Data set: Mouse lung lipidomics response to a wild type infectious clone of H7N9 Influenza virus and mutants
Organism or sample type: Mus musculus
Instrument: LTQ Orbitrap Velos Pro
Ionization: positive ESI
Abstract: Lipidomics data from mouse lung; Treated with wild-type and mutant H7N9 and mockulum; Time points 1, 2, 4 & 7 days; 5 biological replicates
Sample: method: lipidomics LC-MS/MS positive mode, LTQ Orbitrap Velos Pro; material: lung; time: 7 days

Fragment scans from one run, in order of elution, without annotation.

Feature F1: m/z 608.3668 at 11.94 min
MZ = np.array([184.2011, 423.3626, 510.5004, 549.2945, 550.4091, 563.3250, 572.1436, 589.6242, 590.5350, 591.4338])
abundance = np.array([382, 394, 484, 366, 307, 531, 294, 271, 703, 1000])

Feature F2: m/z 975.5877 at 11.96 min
MZ = np.array([320.1172, 375.1372, 376.1326, 377.1856, 431.1945, 432.2575, 433.2216, 487.3063, 488.3076, 489.2905])
abundance = np.array([116, 348, 472, 112, 260, 297, 161, 460, 1000, 386])

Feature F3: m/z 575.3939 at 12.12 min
MZ = np.array([319.1735, 390.4396, 404.3137, 487.3648, 488.3888, 512.4445, 517.3930, 530.3739, 557.3715, 558.4573])
abundance = np.array([82, 202, 140, 178, 164, 90, 113, 1000, 348, 96])

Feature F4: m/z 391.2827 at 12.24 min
MZ = np.array([113.0734, 148.9721, 166.9748, 260.9760, 279.0820, 373.3235])
abundance = np.array([309, 900, 217, 242, 1000, 111])

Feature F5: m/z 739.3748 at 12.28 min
MZ = np.array([491.3774, 554.5350, 599.6211, 641.4927, 652.7924, 661.2675, 667.1603, 678.4363, 679.4661, 721.4547])
abundance = np.array([205, 569, 231, 398, 191, 208, 216, 204, 399, 1000])

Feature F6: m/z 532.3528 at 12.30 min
MZ = np.array([319.1075, 375.1706, 431.2328, 487.2953, 532.3521])
abundance = np.array([44, 1000, 755, 268, 51])

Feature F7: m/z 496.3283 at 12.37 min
MZ = np.array([184.0295, 185.0240, 186.0766, 451.4733, 477.3787, 478.3636, 479.4897])
abundance = np.array([178, 80, 59, 52, 121, 1000, 51])

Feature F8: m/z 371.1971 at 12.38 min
MZ = np.array([101.0594, 116.9676, 159.0201, 195.0351, 215.0820, 268.9487, 310.9955, 371.1967])
abundance = np.array([68, 283, 381, 1000, 415, 93, 53, 783])

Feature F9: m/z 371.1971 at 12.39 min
MZ = np.array([128.9745, 147.0486, 158.9467, 194.9820, 214.9993, 241.1014, 259.1150, 328.9603, 353.1346, 355.1336])
abundance = np.array([252, 170, 340, 200, 799, 217, 678, 1000, 498, 202])

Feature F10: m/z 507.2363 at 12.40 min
MZ = np.array([104.1065, 146.9809, 176.9915, 184.0721, 195.0018, 269.0389, 313.2722, 314.2759, 415.2198, 416.2239])
abundance = np.array([67, 76, 403, 86, 1000, 80, 378, 319, 83, 87])

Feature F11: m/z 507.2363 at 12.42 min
MZ = np.array([194.9624, 198.1027, 353.3349, 415.3445, 416.2635, 421.3204, 445.2480, 463.2654, 489.3344, 490.3486])
abundance = np.array([539, 210, 162, 577, 277, 190, 217, 414, 931, 1000])

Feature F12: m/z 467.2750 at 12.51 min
MZ = np.array([243.0864, 261.0466, 371.2632, 389.2245, 417.1929, 421.3466, 422.4756, 435.2664, 449.3067, 450.2652])
abundance = np.array([109, 136, 210, 531, 92, 151, 186, 432, 1000, 122])

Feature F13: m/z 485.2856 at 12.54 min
MZ = np.array([107.8904, 113.1362, 132.0712, 219.0910, 254.1595, 255.1996, 286.0793, 427.3831, 427.4144, 485.2789])
abundance = np.array([17, 19, 16, 17, 17, 16, 17, 16, 15, 1000])

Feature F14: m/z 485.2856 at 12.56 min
MZ = np.array([359.2597, 421.6958, 422.4080, 425.1618, 429.2692, 439.3737, 440.3955, 467.2558, 468.2483, 477.1097])
abundance = np.array([736, 191, 431, 282, 189, 191, 379, 1000, 310, 172])

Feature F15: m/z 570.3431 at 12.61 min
MZ = np.array([184.0165, 184.9881, 509.2480, 552.3693, 553.4841])
abundance = np.array([154, 55, 74, 1000, 113])

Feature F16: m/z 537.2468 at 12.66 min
MZ = np.array([149.0441, 184.0724, 281.0499, 282.0502, 299.0605, 300.0608, 344.9747, 345.9747, 416.0352, 419.8510])
abundance = np.array([935, 376, 670, 732, 1000, 946, 282, 376, 241, 528])

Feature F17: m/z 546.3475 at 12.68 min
MZ = np.array([100.1117, 133.0853, 184.0724, 185.0761, 186.0768, 291.2306])
abundance = np.array([42, 97, 1000, 359, 236, 59])

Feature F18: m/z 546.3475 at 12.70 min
MZ = np.array([184.0090, 184.9871, 186.0020, 361.3437, 483.3763, 485.3268, 528.3697, 529.4119])
abundance = np.array([399, 185, 118, 68, 46, 63, 672, 1000])

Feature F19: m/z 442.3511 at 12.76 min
MZ = np.array([145.0189, 221.1754, 239.1632, 245.1708, 263.2326, 271.1507, 379.2648, 383.3270, 397.2504, 424.3000])
abundance = np.array([389, 302, 960, 287, 208, 312, 267, 691, 1000, 323])

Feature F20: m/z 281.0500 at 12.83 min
MZ = np.array([163.1621, 221.1247, 223.2297, 235.2444, 263.2709])
abundance = np.array([42, 102, 45, 102, 1000])

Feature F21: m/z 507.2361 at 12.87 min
MZ = np.array([195.0355, 383.3171, 415.3001, 420.4041, 449.2084, 462.4214, 488.4615, 489.3646, 490.3358, 498.8777])
abundance = np.array([218, 205, 231, 112, 133, 242, 412, 1000, 154, 133])

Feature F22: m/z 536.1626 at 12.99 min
MZ = np.array([149.0443, 167.0546, 184.0724, 221.0835, 281.0501, 299.0606, 341.0165, 344.9749, 359.0273, 415.0350])
abundance = np.array([499, 101, 231, 109, 756, 1000, 92, 165, 160, 529])

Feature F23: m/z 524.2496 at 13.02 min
MZ = np.array([120.9657, 145.9969, 164.0075, 184.0724, 339.2884, 361.2722, 383.2540, 481.2302])
abundance = np.array([243, 43, 500, 76, 85, 276, 381, 1000])

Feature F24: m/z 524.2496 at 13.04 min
MZ = np.array([164.0054, 339.2913, 383.2187, 401.2712, 463.2523, 479.2491, 481.2470, 482.2449, 506.3372])
abundance = np.array([70, 134, 60, 51, 49, 167, 1000, 84, 223])

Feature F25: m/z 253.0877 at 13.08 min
MZ = np.array([141.1757, 175.1315, 193.1218, 195.1304, 197.2355, 211.0905, 217.2652, 225.2092, 235.1848, 236.0569])
abundance = np.array([52, 46, 148, 311, 95, 364, 211, 63, 1000, 45])

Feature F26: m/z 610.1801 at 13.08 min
MZ = np.array([149.0440, 184.0722, 221.0831, 239.0936, 281.0496, 285.0080, 299.0603, 355.0679, 400.9825, 415.0353])
abundance = np.array([167, 209, 280, 133, 144, 303, 197, 1000, 115, 108])

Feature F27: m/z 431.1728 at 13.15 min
MZ = np.array([215.1996, 241.2525, 271.2147, 279.1303, 318.9997, 320.9363, 335.1789, 343.0818, 375.1474, 413.3847])
abundance = np.array([157, 139, 327, 149, 342, 385, 937, 124, 1000, 101])

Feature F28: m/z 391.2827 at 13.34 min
MZ = np.array([71.0904, 113.0379, 148.9340, 166.9743, 261.2000, 279.0980, 373.3179, 374.3123])
abundance = np.array([91, 339, 971, 245, 192, 1000, 129, 46])

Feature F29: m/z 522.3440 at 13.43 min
MZ = np.array([104.1066, 105.1099, 184.0723, 185.0760, 186.0768, 504.3324, 522.3431])
abundance = np.array([452, 147, 1000, 341, 250, 116, 443])

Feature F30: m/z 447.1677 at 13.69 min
MZ = np.array([215.1573, 223.0103, 259.0302, 271.1956, 279.1438, 289.1230, 335.1379, 335.7783, 391.1334, 431.1400])
abundance = np.array([127, 111, 152, 204, 256, 59, 1000, 76, 985, 73])

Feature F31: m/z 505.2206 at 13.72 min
MZ = np.array([104.1072, 163.0143, 196.8201, 198.9708, 364.2790, 420.9976, 444.2568, 445.2616, 446.2317, 476.9017])
abundance = np.array([235, 258, 152, 157, 212, 166, 212, 1000, 480, 153])

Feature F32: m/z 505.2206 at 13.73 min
MZ = np.array([362.3865, 363.3069, 364.3897, 444.2892, 445.2434, 446.2674, 447.3341, 486.4097, 487.3539, 488.3398])
abundance = np.array([75, 72, 99, 66, 105, 57, 56, 94, 603, 1000])

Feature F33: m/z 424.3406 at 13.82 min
MZ = np.array([230.1992, 245.1429, 263.2345, 269.1084, 283.0644, 365.2697, 379.1157, 406.2830, 407.3955, 424.3370])
abundance = np.array([187, 273, 189, 140, 160, 261, 284, 300, 486, 1000])

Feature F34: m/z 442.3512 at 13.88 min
MZ = np.array([221.2433, 239.2592, 242.2040, 270.2081, 271.1687, 379.2258, 383.2646, 397.2787, 424.3692, 425.3337])
abundance = np.array([60, 177, 82, 141, 227, 242, 105, 1000, 254, 133])

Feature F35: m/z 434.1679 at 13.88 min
MZ = np.array([98.9838, 100.1120, 118.9197, 123.0797, 177.0913, 185.2254, 190.2336, 240.8539, 285.0006, 386.0302])
abundance = np.array([1000, 144, 70, 122, 69, 70, 80, 73, 67, 90])

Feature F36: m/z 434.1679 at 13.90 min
MZ = np.array([297.1342, 321.1716, 322.9649, 353.2588, 371.3475, 377.3723, 388.1190, 389.1606, 416.4153, 417.3886])
abundance = np.array([236, 158, 350, 130, 468, 112, 99, 1000, 399, 143])

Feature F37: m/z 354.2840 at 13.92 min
MZ = np.array([103.0764, 175.0658, 309.3275, 336.3041, 337.2528])
abundance = np.array([1000, 694, 58, 109, 324])

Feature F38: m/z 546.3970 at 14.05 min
MZ = np.array([184.0176, 485.2480, 528.4261, 529.4021])
abundance = np.array([125, 50, 204, 1000])

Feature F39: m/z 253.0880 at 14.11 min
MZ = np.array([165.0858, 177.0370, 193.0401, 194.9756, 197.0769, 207.2048, 210.9927, 217.2613, 225.1842, 235.2177])
abundance = np.array([69, 78, 80, 427, 79, 180, 449, 206, 92, 1000])

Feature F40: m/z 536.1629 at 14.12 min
MZ = np.array([149.0444, 167.0549, 184.0726, 221.0834, 281.0503, 299.0609, 341.0167, 344.9754, 359.0275, 415.0353])
abundance = np.array([570, 117, 208, 115, 741, 1000, 109, 223, 174, 473])

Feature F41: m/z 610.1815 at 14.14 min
MZ = np.array([149.0443, 184.0724, 221.0835, 239.0940, 281.0501, 285.0085, 299.0608, 355.0685, 400.9833, 415.0353])
abundance = np.array([156, 386, 301, 159, 139, 310, 201, 1000, 109, 90])

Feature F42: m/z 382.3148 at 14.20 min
MZ = np.array([103.0273, 175.1264, 284.2093, 297.0573, 322.2138, 337.3387, 339.1299, 350.2462, 364.3561, 365.3315])
abundance = np.array([1000, 665, 55, 45, 69, 455, 47, 56, 446, 242])

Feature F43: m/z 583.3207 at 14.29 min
MZ = np.array([341.3669, 421.2950, 482.3698, 520.3505, 523.2758, 527.1378, 538.4431, 565.3513, 566.3710])
abundance = np.array([270, 49, 49, 79, 47, 43, 115, 1000, 85])

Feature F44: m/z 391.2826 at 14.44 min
MZ = np.array([113.0717, 148.9472, 166.9718, 260.9679, 279.0914, 373.2605])
abundance = np.array([338, 1000, 200, 257, 986, 137])

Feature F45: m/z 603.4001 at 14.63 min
MZ = np.array([503.4766, 518.4161, 532.2087, 540.3601, 545.3866, 585.2803])
abundance = np.array([151, 285, 196, 41, 1000, 66])

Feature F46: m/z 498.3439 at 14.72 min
MZ = np.array([104.1067, 184.0724, 185.0761, 186.0767])
abundance = np.array([52, 1000, 426, 306])

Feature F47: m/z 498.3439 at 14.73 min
MZ = np.array([184.0149, 185.0159, 186.0179, 435.3572, 443.1475, 453.3651, 478.3685, 480.3396, 481.3166])
abundance = np.array([696, 335, 268, 49, 65, 47, 49, 1000, 51])

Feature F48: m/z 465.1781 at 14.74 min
MZ = np.array([117.0096, 181.0252, 184.0723, 321.0282, 331.1292, 369.1811, 377.0898, 387.1915, 409.1160, 433.1520])
abundance = np.array([58, 53, 131, 66, 1000, 166, 396, 505, 98, 859])

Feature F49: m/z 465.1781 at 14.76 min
MZ = np.array([331.0945, 387.1489, 409.0822, 433.1378, 447.3270])
abundance = np.array([48, 648, 229, 1000, 134])

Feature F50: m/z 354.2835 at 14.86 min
MZ = np.array([103.0620, 175.0528, 309.2017, 336.2908, 337.2500])
abundance = np.array([1000, 652, 54, 102, 349])

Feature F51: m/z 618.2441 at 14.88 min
MZ = np.array([305.9803, 346.0384, 541.3629, 547.0045, 573.5129, 600.3491, 601.3599])
abundance = np.array([1000, 52, 41, 107, 61, 238, 73])

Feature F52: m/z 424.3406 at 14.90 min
MZ = np.array([157.1204, 230.2506, 245.2267, 263.2481, 283.1436, 361.0890, 365.3045, 379.3313, 406.2249, 407.3578])
abundance = np.array([42, 142, 88, 53, 76, 79, 120, 200, 293, 1000])

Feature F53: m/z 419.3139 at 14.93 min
MZ = np.array([85.1112, 127.0472, 148.9595, 265.2769, 275.0621, 293.1621, 355.9862, 377.3406, 401.2481, 402.2231])
abundance = np.array([109, 475, 124, 118, 1000, 257, 74, 47, 253, 47])

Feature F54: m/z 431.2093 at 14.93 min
MZ = np.array([95.0253, 98.9838, 140.9857, 161.0719, 161.0956, 208.9516, 225.0428, 225.0663, 337.1913, 431.2090])
abundance = np.array([143, 440, 69, 129, 42, 63, 411, 185, 58, 1000])

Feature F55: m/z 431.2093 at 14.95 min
MZ = np.array([224.9753, 237.0777, 311.2739, 318.8895, 320.8923, 337.1828, 343.0258, 375.1987, 386.2825, 413.2837])
abundance = np.array([908, 183, 149, 622, 1000, 211, 250, 340, 137, 307])

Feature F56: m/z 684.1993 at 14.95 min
MZ = np.array([149.0442, 184.0722, 221.0833, 225.0417, 285.0084, 299.0608, 341.0166, 355.0682, 359.0270, 429.0862])
abundance = np.array([271, 182, 311, 317, 243, 178, 644, 544, 1000, 325])

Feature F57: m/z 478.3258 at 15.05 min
MZ = np.array([337.2589, 341.2967, 342.2731, 419.2401, 420.2311, 433.4031, 460.3476])
abundance = np.array([150, 42, 306, 1000, 53, 46, 361])

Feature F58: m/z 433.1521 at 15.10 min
MZ = np.array([140.9692, 271.2533, 275.1609, 279.1092, 320.9160, 322.8700, 335.1972, 377.0350, 388.2316, 415.3768])
abundance = np.array([114, 135, 123, 266, 917, 493, 814, 1000, 127, 294])

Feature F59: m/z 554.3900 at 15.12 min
MZ = np.array([327.1856, 413.2949, 449.2623, 491.4517, 494.2941, 495.2519, 496.4502, 509.3987, 536.3752, 537.5945])
abundance = np.array([171, 417, 134, 358, 117, 96, 472, 1000, 642, 408])

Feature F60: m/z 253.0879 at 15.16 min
MZ = np.array([151.1149, 175.1093, 193.0608, 195.0528, 197.0857, 207.2655, 211.0203, 217.2440, 225.1829, 235.1634])
abundance = np.array([68, 62, 146, 402, 76, 102, 667, 151, 71, 1000])

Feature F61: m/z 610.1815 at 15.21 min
MZ = np.array([149.0442, 184.0723, 221.0833, 239.0937, 281.0501, 285.0082, 299.0603, 355.0682, 400.9827, 415.0358])
abundance = np.array([202, 631, 316, 152, 166, 407, 226, 1000, 131, 89])

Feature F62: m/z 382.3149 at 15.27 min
MZ = np.array([103.0301, 175.0723, 319.2983, 322.2283, 323.1304, 327.1262, 337.2878, 364.3726, 365.2735])
abundance = np.array([1000, 562, 53, 81, 46, 41, 302, 369, 130])

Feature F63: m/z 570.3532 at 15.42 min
MZ = np.array([183.9709, 371.1683, 385.2361, 419.3530, 552.3566, 553.4133])
abundance = np.array([193, 41, 56, 43, 1000, 527])

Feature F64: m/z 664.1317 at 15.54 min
MZ = np.array([184.0428, 479.4353, 607.4916, 608.4860, 618.5728, 620.6907, 621.4633, 645.5740, 646.5384, 647.5281])
abundance = np.array([271, 286, 488, 781, 237, 230, 381, 347, 1000, 490])

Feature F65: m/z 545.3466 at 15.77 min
MZ = np.array([104.1066, 105.1103, 146.9811, 184.0724, 185.0755, 339.2888, 340.2914, 485.2605, 486.2642, 545.3401])
abundance = np.array([411, 76, 1000, 842, 171, 131, 480, 113, 665, 143])

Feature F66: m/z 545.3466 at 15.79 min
MZ = np.array([184.1664, 482.5363, 485.3828, 486.2975, 487.3853, 500.4438, 526.6595, 527.3688, 528.3163])
abundance = np.array([82, 52, 156, 1000, 75, 65, 76, 315, 88])

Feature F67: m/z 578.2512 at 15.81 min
MZ = np.array([268.0826, 321.9703, 437.3882, 488.1605, 518.3668, 520.4655, 560.2620, 561.3429])
abundance = np.array([44, 535, 45, 115, 168, 51, 1000, 42])

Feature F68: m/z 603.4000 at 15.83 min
MZ = np.array([518.3229, 519.0840, 543.3427, 544.4044, 545.3587, 585.4966])
abundance = np.array([1000, 57, 55, 110, 392, 70])

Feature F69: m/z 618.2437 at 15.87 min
MZ = np.array([184.0067, 225.9554, 305.9168, 346.0642, 478.3339, 559.2593, 573.4905, 574.4640, 600.3337, 601.4150])
abundance = np.array([226, 739, 324, 143, 780, 93, 203, 1000, 689, 130])

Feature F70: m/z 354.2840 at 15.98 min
MZ = np.array([103.0430, 175.0710, 309.1727, 336.1967, 337.1927])
abundance = np.array([1000, 812, 58, 89, 422])

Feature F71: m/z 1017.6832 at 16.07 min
MZ = np.array([104.1066, 184.0724, 478.3266, 496.3371, 522.3534])
abundance = np.array([186, 1000, 41, 204, 45])

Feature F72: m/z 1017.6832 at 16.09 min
MZ = np.array([478.4104, 496.3680, 504.3676, 510.4190, 522.3416, 536.4706, 625.5261, 679.3997])
abundance = np.array([132, 917, 106, 69, 1000, 68, 382, 63])

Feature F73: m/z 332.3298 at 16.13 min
MZ = np.array([119.0716, 169.1355, 240.2152, 269.2343, 272.1266, 286.2550, 287.1471, 290.3136, 314.2315, 315.2436])
abundance = np.array([69, 97, 1000, 109, 73, 50, 257, 260, 253, 314])

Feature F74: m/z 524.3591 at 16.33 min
MZ = np.array([184.0284, 185.0397, 186.0242, 339.3192, 478.4508, 479.3247, 496.4740, 505.4228, 506.3712, 507.2405])
abundance = np.array([1000, 243, 176, 76, 77, 123, 55, 157, 854, 99])

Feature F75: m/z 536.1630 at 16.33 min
MZ = np.array([149.0444, 167.0549, 221.0837, 223.0629, 225.0423, 281.0504, 299.0609, 344.9754, 359.0274, 415.0349])
abundance = np.array([682, 158, 127, 85, 91, 727, 1000, 338, 125, 137])

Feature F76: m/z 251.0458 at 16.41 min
MZ = np.array([123.1023, 125.0631, 151.0838, 175.1256, 177.1118, 191.0743, 205.1302, 209.0488, 215.1730, 233.1186])
abundance = np.array([224, 94, 98, 253, 98, 95, 134, 202, 304, 1000])

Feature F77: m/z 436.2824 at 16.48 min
MZ = np.array([282.2490, 391.2850, 393.1892, 418.3000])
abundance = np.array([59, 1000, 395, 122])

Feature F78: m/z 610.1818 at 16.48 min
MZ = np.array([149.0442, 184.0724, 221.0833, 239.0938, 281.0498, 285.0083, 299.0604, 344.9753, 355.0683, 400.9822])
abundance = np.array([431, 1000, 507, 233, 306, 941, 404, 155, 882, 252])

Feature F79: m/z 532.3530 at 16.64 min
MZ = np.array([390.3834, 391.3273, 431.2427, 487.3291])
abundance = np.array([41, 183, 241, 1000])

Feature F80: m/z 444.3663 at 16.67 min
MZ = np.array([144.9677, 265.2601, 283.1544, 367.2667, 373.2191, 381.3010, 385.2970, 399.1520, 426.3810, 427.3820])
abundance = np.array([449, 318, 299, 813, 247, 472, 1000, 729, 203, 261])

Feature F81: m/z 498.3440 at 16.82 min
MZ = np.array([104.1199, 184.0586, 185.0393, 186.0266, 435.4182, 437.2741, 453.3899, 479.4491, 480.3899, 481.2929])
abundance = np.array([51, 178, 73, 49, 46, 167, 48, 103, 1000, 57])

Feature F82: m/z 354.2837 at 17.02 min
MZ = np.array([103.0190, 175.0133, 309.1031, 336.3824, 337.2024])
abundance = np.array([1000, 742, 50, 164, 359])

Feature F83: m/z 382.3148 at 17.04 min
MZ = np.array([103.0376, 175.0324, 293.0627, 319.2012, 322.2722, 337.2906, 346.4178, 350.2995, 364.3048, 365.2911])
abundance = np.array([1000, 449, 41, 70, 98, 264, 95, 49, 913, 145])

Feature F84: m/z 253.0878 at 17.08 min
MZ = np.array([123.1002, 151.1108, 165.1319, 168.9877, 193.0725, 194.9155, 207.2089, 211.0509, 217.1937, 235.1343])
abundance = np.array([78, 77, 63, 93, 187, 568, 140, 622, 317, 1000])

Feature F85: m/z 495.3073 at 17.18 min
MZ = np.array([104.0844, 184.0414, 289.0397, 435.1739, 439.2557, 449.7137, 450.4131, 459.4424, 477.2011, 478.3391])
abundance = np.array([82, 334, 197, 78, 124, 64, 147, 72, 637, 1000])

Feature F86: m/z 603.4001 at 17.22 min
MZ = np.array([462.4174, 518.3631, 544.3762, 545.3387, 585.2953])
abundance = np.array([65, 185, 71, 1000, 102])

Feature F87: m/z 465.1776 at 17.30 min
MZ = np.array([212.9981, 258.9433, 409.1202, 419.3749, 420.2959, 446.3868, 447.4441, 448.2550])
abundance = np.array([253, 1000, 310, 40, 110, 60, 206, 89])

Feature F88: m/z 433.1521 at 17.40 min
MZ = np.array([215.1047, 222.9972, 244.9527, 271.1852, 279.0863, 321.0124, 335.1851, 377.0835])
abundance = np.array([95, 57, 67, 129, 272, 249, 1000, 816])

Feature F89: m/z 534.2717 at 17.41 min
MZ = np.array([271.2043, 279.1128, 321.0274, 335.1753, 377.0896, 377.1763, 433.1515, 474.8687, 492.8803])
abundance = np.array([45, 108, 84, 159, 312, 45, 1000, 114, 46])

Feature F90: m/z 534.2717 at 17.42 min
MZ = np.array([433.1234, 433.8519, 478.1864, 489.0386])
abundance = np.array([1000, 53, 409, 199])

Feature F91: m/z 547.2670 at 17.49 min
MZ = np.array([183.9566, 339.2204, 340.2578, 407.1396, 487.3785, 491.2386, 503.3000, 528.5006, 529.4218, 530.5320])
abundance = np.array([143, 166, 108, 112, 342, 258, 119, 182, 1000, 401])

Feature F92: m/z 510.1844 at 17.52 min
MZ = np.array([148.9921, 183.9786, 223.0197, 224.9431, 297.1001, 299.0182, 373.0585, 447.0833, 464.9456, 492.3483])
abundance = np.array([54, 170, 68, 59, 54, 95, 309, 596, 1000, 244])

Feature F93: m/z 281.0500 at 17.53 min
MZ = np.array([169.0320, 179.1981, 221.1053, 223.0861, 235.2342, 245.1614, 246.3095, 263.1911, 264.2123])
abundance = np.array([64, 60, 775, 48, 100, 354, 83, 1000, 159])

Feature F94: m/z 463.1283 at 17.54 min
MZ = np.array([197.0694, 297.1472, 403.1979, 407.1231, 418.4571, 419.3179, 420.3377, 444.3507, 445.2753, 446.1030])
abundance = np.array([52, 70, 65, 55, 65, 71, 136, 407, 441, 1000])

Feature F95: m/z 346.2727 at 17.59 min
MZ = np.array([147.1802, 175.1725, 187.1703, 215.2044, 283.1611, 293.2028, 301.1402, 311.3049, 328.1497, 329.2521])
abundance = np.array([142, 221, 161, 207, 315, 193, 540, 263, 354, 1000])

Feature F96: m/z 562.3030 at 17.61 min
MZ = np.array([313.1821, 421.4641, 462.3919, 499.3122, 503.4077, 504.4937, 506.2907, 517.3590, 544.3888, 545.3984])
abundance = np.array([202, 398, 162, 311, 1000, 419, 240, 533, 837, 234])

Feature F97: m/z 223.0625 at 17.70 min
MZ = np.array([177.0398, 205.1093, 207.0206])
abundance = np.array([163, 113, 1000])

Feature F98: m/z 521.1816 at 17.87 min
MZ = np.array([184.0110, 313.3620, 461.4146, 463.2689, 475.3517, 476.3335, 502.4377, 503.3769, 504.4260, 512.8779])
abundance = np.array([406, 124, 224, 171, 153, 249, 863, 1000, 208, 151])

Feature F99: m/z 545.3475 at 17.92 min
MZ = np.array([104.1066, 105.1099, 132.8558, 143.9239, 146.9794, 184.0725, 368.2002, 485.2622, 486.2653, 502.2618])
abundance = np.array([629, 121, 63, 51, 69, 343, 52, 208, 1000, 167])

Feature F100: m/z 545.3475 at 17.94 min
MZ = np.array([447.4228, 457.0627, 485.3499, 486.2909, 487.2899, 500.4594, 502.3189, 526.7749, 527.3829, 528.2578])
abundance = np.array([142, 186, 507, 668, 260, 216, 239, 155, 1000, 160])

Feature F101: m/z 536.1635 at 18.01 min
MZ = np.array([149.0441, 167.0546, 221.0832, 223.0625, 281.0498, 299.0604, 341.0160, 344.9744, 359.0266, 415.0346])
abundance = np.array([532, 118, 117, 101, 751, 1000, 103, 220, 169, 450])

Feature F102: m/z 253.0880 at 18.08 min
MZ = np.array([169.0117, 177.0541, 193.1026, 195.0667, 197.1282, 207.2357, 210.9580, 217.1232, 235.1286, 236.0603])
abundance = np.array([60, 54, 156, 532, 86, 196, 633, 321, 1000, 73])

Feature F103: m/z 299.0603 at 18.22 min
MZ = np.array([100.9949, 135.0808, 136.8944, 176.0801, 239.8693, 240.0939, 249.0365, 258.9092, 283.0417])
abundance = np.array([449, 497, 506, 449, 567, 377, 1000, 471, 704])

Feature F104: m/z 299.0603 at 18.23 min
MZ = np.array([199.1170, 225.1270, 239.2165, 253.1821, 258.0246, 267.2684, 281.1310, 282.0838, 283.0121])
abundance = np.array([93, 48, 71, 67, 46, 74, 381, 125, 1000])

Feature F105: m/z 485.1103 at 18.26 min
MZ = np.array([104.1065, 105.1098, 106.1102, 146.9807, 184.0720, 185.0756, 186.0763, 208.8099, 349.2139, 485.1102])
abundance = np.array([135, 33, 9, 9, 39, 19, 11, 8, 8, 1000])

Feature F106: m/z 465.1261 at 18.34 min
MZ = np.array([117.0095, 171.1366, 195.0397, 213.0512, 259.0110, 331.1291, 377.0914, 387.1919, 409.1156, 433.1513])
abundance = np.array([124, 142, 169, 549, 554, 1000, 198, 353, 540, 635])

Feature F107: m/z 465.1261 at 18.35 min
MZ = np.array([258.9647, 387.1716, 409.0818, 419.3133, 420.3089, 429.4678, 433.2159, 446.3544, 447.3352, 448.2221])
abundance = np.array([332, 603, 1000, 189, 205, 125, 890, 145, 546, 253])

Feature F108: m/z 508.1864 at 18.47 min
MZ = np.array([148.9625, 167.0140, 223.0024, 297.0451, 371.0927, 421.2677, 445.1228, 462.4168, 463.1266, 490.4084])
abundance = np.array([131, 86, 166, 203, 535, 47, 782, 239, 1000, 68])

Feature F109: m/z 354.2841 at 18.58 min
MZ = np.array([103.0704, 175.0658, 309.2034, 336.3665, 337.2278])
abundance = np.array([1000, 735, 59, 96, 334])

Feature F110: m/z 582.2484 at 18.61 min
MZ = np.array([244.9964, 321.0276, 377.0900, 433.1521])
abundance = np.array([57, 145, 635, 1000])

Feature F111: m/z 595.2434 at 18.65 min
MZ = np.array([184.0207, 454.3853, 497.3823, 521.3268, 532.9811, 535.0821, 537.3925, 576.8438, 577.5809, 578.3327])
abundance = np.array([1000, 289, 285, 191, 167, 341, 255, 558, 610, 190])

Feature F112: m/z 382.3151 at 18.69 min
MZ = np.array([103.0270, 175.0387, 319.2583, 322.2160, 324.2265, 337.2928, 350.3481, 364.2872, 365.2339])
abundance = np.array([1000, 540, 100, 75, 52, 437, 64, 780, 119])

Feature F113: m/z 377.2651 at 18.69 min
MZ = np.array([147.0199, 165.0305, 175.0148, 241.0610, 321.0275, 377.2650])
abundance = np.array([178, 59, 26, 29, 499, 1000])

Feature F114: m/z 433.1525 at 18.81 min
MZ = np.array([244.9394, 320.9786, 323.0262, 335.2528, 377.1106, 388.3547, 414.3502, 415.4149])
abundance = np.array([55, 235, 112, 41, 1000, 45, 44, 128])

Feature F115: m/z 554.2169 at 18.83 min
MZ = np.array([433.0930, 451.2638, 473.4022, 491.5008, 494.2747, 509.3671, 518.2454, 535.5059, 536.4155, 537.3864])
abundance = np.array([130, 151, 167, 677, 253, 745, 135, 111, 494, 1000])

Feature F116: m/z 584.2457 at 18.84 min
MZ = np.array([244.9964, 321.0274, 377.0898, 379.0951, 433.1519, 434.1551, 435.1580])
abundance = np.array([58, 136, 623, 48, 1000, 48, 112])

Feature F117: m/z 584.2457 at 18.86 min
MZ = np.array([433.1534, 434.1470, 435.1757, 539.1694, 567.4547])
abundance = np.array([1000, 82, 116, 250, 108])

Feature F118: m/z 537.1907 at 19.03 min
MZ = np.array([281.0681, 282.0088, 365.3165, 377.0681, 377.7561, 433.1729, 481.1292, 504.1154, 518.4576, 519.9908])
abundance = np.array([46, 51, 52, 1000, 59, 625, 459, 133, 51, 459])
